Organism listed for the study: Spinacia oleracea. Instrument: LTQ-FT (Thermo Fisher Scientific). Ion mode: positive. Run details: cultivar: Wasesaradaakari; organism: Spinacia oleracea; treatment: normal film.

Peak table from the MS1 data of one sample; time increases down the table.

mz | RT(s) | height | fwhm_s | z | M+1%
381.036 | 3115 | 1.0e4 | 58 | - | -
460.696 | 3115 | 1.0e4 | 7 | - | -
425.260 | 3115 | 9.7e3 | 7 | - | -
541.282 | 3115 | 8.7e3 | 24 | - | -
540.614 | 3117 | 2.8e4 | 37 | - | -
775.538 | 3117 | 1.3e4 | 20 | - | -
1490.032 | 3119 | 1.5e4 | 131 | - | -
1382.089 | 3119 | 1.1e4 | 28 | - | -
552.868 | 3121 | 1.3e4 | 19 | - | -
311.995 | 3122 | 1.3e4 | 58 | - | -
898.780 | 3122 | 1.0e4 | 115 | - | -
1256.777 | 3124 | 1.2e4 | 155 | - | -
502.602 | 3124 | 8.7e3 | 19 | - | -
691.086 | 3129 | 1.7e4 | 16 | - | -
614.301 | 3129 | 1.6e4 | 16 | - | -
1250.790 | 3129 | 1.6e4 | 159 | - | -
350.117 | 3129 | 1.6e4 | 48 | - | -
789.804 | 3129 | 1.4e4 | 21 | - | -
552.875 | 3129 | 1.3e4 | 18 | - | -
1254.779 | 3129 | 1.2e4 | 48 | - | -
921.438 | 3129 | 1.0e4 | 18 | - | -
425.290 | 3129 | 9.9e3 | 7 | - | -
502.615 | 3129 | 9.5e3 | 14 | - | -
460.729 | 3129 | 9.0e3 | 11 | - | -
236.184 | 3131 | 2.7e4 | 31 | - | -
394.912 | 3131 | 9.2e3 | 14 | - | -
1251.291 | 3133 | 9.2e3 | 59 | - | -
614.270 | 3135 | 1.6e4 | 14 | - | -
585.453 | 3135 | 1.2e4 | 29 | 1 | 42
541.283 | 3135 | 8.8e3 | 26 | - | -
425.266 | 3136 | 8.8e3 | 23 | - | -
1250.288 | 3138 | 2.0e4 | 161 | - | -
691.037 | 3138 | 1.6e4 | 9 | - | -
614.258 | 3138 | 1.4e4 | 9 | - | -
552.833 | 3138 | 1.4e4 | 11 | - | -
789.753 | 3138 | 1.3e4 | 18 | - | -
502.579 | 3138 | 1.0e4 | 22 | - | -
1105.645 | 3138 | 1.0e4 | 18 | - | -
599.505 | 3138 | 1.0e4 | 86 | - | -
1071.612 | 3138 | 1.0e4 | 23 | 1 | 60
394.885 | 3138 | 9.4e3 | 9 | - | -
425.258 | 3138 | 9.3e3 | 14 | - | -
921.370 | 3138 | 9.2e3 | 9 | - | -
236.184 | 3140 | 2.7e4 | 23 | - | -
691.051 | 3140 | 1.6e4 | 20 | - | -
1142.660 | 3140 | 1.1e4 | 66 | - | -
1088.640 | 3142 | 1.5e4 | 31 | 1 | 62
552.838 | 3142 | 1.3e4 | 14 | - | -
789.769 | 3142 | 1.3e4 | 16 | - | -
1382.057 | 3142 | 9.5e3 | 20 | - | -
394.894 | 3144 | 1.0e4 | 55 | - | -
460.708 | 3144 | 1.0e4 | 41 | - | -
1255.783 | 3145 | 8.7e3 | 163 | - | -
350.117 | 3147 | 1.4e4 | 74 | - | -
394.899 | 3151 | 1.1e4 | 36 | - | -
691.065 | 3153 | 1.7e4 | 16 | - | -
552.855 | 3153 | 1.4e4 | 36 | - | -
541.283 | 3153 | 1.3e4 | 32 | - | -
1249.787 | 3153 | 1.2e4 | 153 | - | -
401.284 | 3153 | 1.0e4 | 14 | - | -
614.281 | 3154 | 1.6e4 | 18 | - | -
502.591 | 3154 | 1.1e4 | 38 | - | -
1123.622 | 3158 | 2.6e4 | 301 | - | -
964.820 | 3158 | 9.8e3 | 113 | - | -
394.907 | 3158 | 9.1e3 | 13 | - | -
562.339 | 3160 | 1.1e4 | 193 | - | -
601.427 | 3162 | 1.6e4 | 27 | 1 | 48
554.177 | 3162 | 1.4e4 | 11 | - | -
691.081 | 3164 | 1.7e4 | 13 | - | -
614.296 | 3164 | 1.5e4 | 11 | - | -
552.868 | 3164 | 1.4e4 | 21 | - | -
583.416 | 3164 | 1.2e4 | 31 | 1 | 45
394.911 | 3164 | 1.0e4 | 9 | - | -
460.728 | 3164 | 9.5e3 | 12 | - | -
1105.715 | 3164 | 9.2e3 | 14 | - | -
921.436 | 3164 | 9.0e3 | 20 | - | -
1089.326 | 3165 | 1.2e4 | 61 | - | -
425.271 | 3165 | 1.0e4 | 45 | - | -
311.995 | 3167 | 1.0e4 | 18 | - | -
1086.328 | 3171 | 2.2e4 | 76 | - | -
561.838 | 3171 | 1.9e4 | 177 | - | -
585.432 | 3171 | 1.1e4 | 18 | 1 | 40
502.598 | 3171 | 1.0e4 | 18 | - | -
963.816 | 3172 | 1.4e4 | 170 | - | -
460.714 | 3172 | 9.5e3 | 16 | - | -
425.275 | 3172 | 9.4e3 | 14 | - | -
792.565 | 3178 | 1.1e4 | 18 | 1 | 47
1087.328 | 3180 | 2.3e4 | 68 | - | -
897.631 | 3180 | 9.6e3 | 48 | - | -
1124.626 | 3181 | 1.7e4 | 245 | - | -
502.603 | 3181 | 9.3e3 | 18 | - | -
394.902 | 3181 | 9.1e3 | 29 | - | -
614.289 | 3183 | 1.5e4 | 41 | - | -
691.068 | 3185 | 1.6e4 | 25 | - | -
1072.311 | 3185 | 1.6e4 | 77 | 1 | 95
552.860 | 3185 | 1.3e4 | 36 | - | -
789.791 | 3185 | 1.2e4 | 20 | - | -
1382.093 | 3185 | 9.2e3 | 36 | - | -
236.184 | 3187 | 2.6e4 | 25 | - | -
1105.683 | 3187 | 1.3e4 | 24 | - | -
1088.326 | 3189 | 1.8e4 | 77 | - | -
691.053 | 3189 | 9.8e3 | 18 | - | -
311.995 | 3190 | 1.0e4 | 18 | - | -
1075.310 | 3190 | 1.0e4 | 59 | - | -
691.081 | 3196 | 1.4e4 | 7 | - | -
614.296 | 3196 | 1.4e4 | 7 | - | -
552.868 | 3196 | 1.2e4 | 11 | - | -
502.609 | 3196 | 9.5e3 | 9 | - | -
425.283 | 3196 | 9.0e3 | 19 | - | -
1105.702 | 3196 | 8.9e3 | 23 | - | -
394.909 | 3196 | 8.6e3 | 11 | - | -
502.596 | 3199 | 9.5e3 | 32 | - | -
460.713 | 3199 | 8.5e3 | 23 | - | -
691.075 | 3201 | 1.6e4 | 20 | - | -
552.864 | 3201 | 1.2e4 | 12 | - | -
394.904 | 3201 | 9.2e3 | 16 | - | -
308.001 | 3203 | 2.9e4 | 16 | - | -
789.801 | 3203 | 1.4e4 | 18 | - | -
921.424 | 3203 | 8.7e3 | 45 | - | -
691.065 | 3205 | 1.6e4 | 21 | - | -
771.504 | 3206 | 9.3e3 | 18 | 1 | 48
236.184 | 3208 | 2.6e4 | 34 | 1 | 10
394.897 | 3208 | 1.0e4 | 11 | - | -
587.468 | 3208 | 1.0e4 | 16 | 1 | 36
766.549 | 3210 | 2.0e4 | 21 | 1 | 51
691.053 | 3215 | 1.4e4 | 34 | - | -
614.269 | 3215 | 1.3e4 | 16 | - | -
552.846 | 3215 | 1.2e4 | 25 | - | -
789.765 | 3215 | 1.1e4 | 14 | - | -
394.891 | 3215 | 8.7e3 | 22 | - | -
691.077 | 3221 | 1.3e4 | 11 | - | -
614.293 | 3221 | 1.3e4 | 5 | - | -
552.865 | 3221 | 1.2e4 | 9 | - | -
789.796 | 3221 | 1.1e4 | 7 | - | -
350.117 | 3223 | 1.4e4 | 55 | - | -
552.835 | 3224 | 1.2e4 | 18 | - | -
1105.662 | 3224 | 1.2e4 | 32 | - | -
691.021 | 3226 | 1.2e4 | 14 | - | -
614.280 | 3228 | 1.3e4 | 12 | - | -
789.778 | 3230 | 1.3e4 | 14 | - | -
552.855 | 3230 | 1.1e4 | 16 | - | -
502.586 | 3232 | 8.9e3 | 9 | - | -
691.047 | 3233 | 1.5e4 | 14 | - | -
789.764 | 3233 | 1.2e4 | 16 | - | -
917.702 | 3235 | 1.2e4 | 135 | 1 | 60
921.384 | 3235 | 8.9e3 | 16 | - | -
924.273 | 3237 | 9.9e3 | 32 | - | -
502.571 | 3239 | 9.6e3 | 27 | - | -
614.252 | 3242 | 1.4e4 | 18 | - | -
552.826 | 3242 | 1.2e4 | 18 | - | -
460.685 | 3242 | 8.8e3 | 13 | - | -
565.405 | 3244 | 1.9e4 | 18 | 1 | 46
236.184 | 3246 | 2.2e4 | 21 | - | -
691.031 | 3246 | 1.6e4 | 22 | - | -
691.016 | 3250 | 1.4e4 | 17 | - | -
789.729 | 3250 | 1.1e4 | 15 | - | -
308.001 | 3256 | 3.2e4 | 26 | - | -
789.776 | 3256 | 9.6e3 | 13 | - | -
797.520 | 3259 | 2.1e4 | 22 | 1 | 53
813.494 | 3259 | 1.4e4 | 22 | 1 | 48
1150.569 | 3261 | 1.3e4 | 24 | 1 | 70
691.044 | 3261 | 1.2e4 | 15 | - | -
876.621 | 3261 | 1.1e4 | 10 | 1 | 60
552.838 | 3261 | 1.0e4 | 12 | - | -
1197.683 | 3261 | 9.8e3 | 16 | 2 | 122
1383.814 | 3263 | 2.8e4 | 24 | 1 | 95
862.607 | 3263 | 2.3e4 | 18 | 1 | 62
614.270 | 3263 | 1.3e4 | 34 | - | -
691.053 | 3263 | 1.2e4 | 38 | - | -
502.587 | 3263 | 9.2e3 | 36 | - | -
806.580 | 3265 | 2.4e4 | 26 | 1 | 50
859.607 | 3265 | 2.4e4 | 22 | 1 | 55
845.590 | 3265 | 1.8e4 | 24 | 1 | 54
691.060 | 3265 | 1.4e4 | 6 | - | -
1105.673 | 3265 | 1.3e4 | 21 | - | -
614.278 | 3265 | 1.3e4 | 32 | - | -
552.853 | 3265 | 1.2e4 | 18 | - | -
502.592 | 3265 | 9.5e3 | 12 | - | -
552.846 | 3269 | 9.7e3 | 26 | - | -
309.998 | 3271 | 2.6e4 | 24 | - | -
691.082 | 3280 | 9.1e3 | 22 | - | -
308.001 | 3282 | 2.6e4 | 14 | - | -
996.629 | 3282 | 1.8e4 | 28 | - | -
614.309 | 3282 | 9.7e3 | 14 | - | -
928.593 | 3282 | 9.0e3 | 26 | 1 | 32
1146.757 | 3284 | 9.0e3 | 40 | - | -
747.506 | 3286 | 3.0e4 | 30 | 1 | 48
1265.195 | 3286 | 1.5e4 | 28 | - | -
993.629 | 3288 | 1.3e4 | 28 | 1 | 66
552.860 | 3288 | 1.1e4 | 16 | - | -
1010.646 | 3288 | 9.3e3 | 30 | 1 | 70
909.560 | 3290 | 1.4e4 | 22 | - | -
940.602 | 3290 | 1.2e4 | 26 | 1 | 67
1265.697 | 3290 | 1.1e4 | 26 | 1 | 27
997.633 | 3290 | 1.0e4 | 28 | - | -
931.542 | 3292 | 2.0e4 | 26 | 1 | 45
614.285 | 3292 | 1.2e4 | 16 | - | -
979.613 | 3292 | 1.1e4 | 30 | - | -
1284.594 | 3292 | 1.0e4 | 32 | 1 | 72
1258.671 | 3292 | 9.9e3 | 24 | 1 | 70
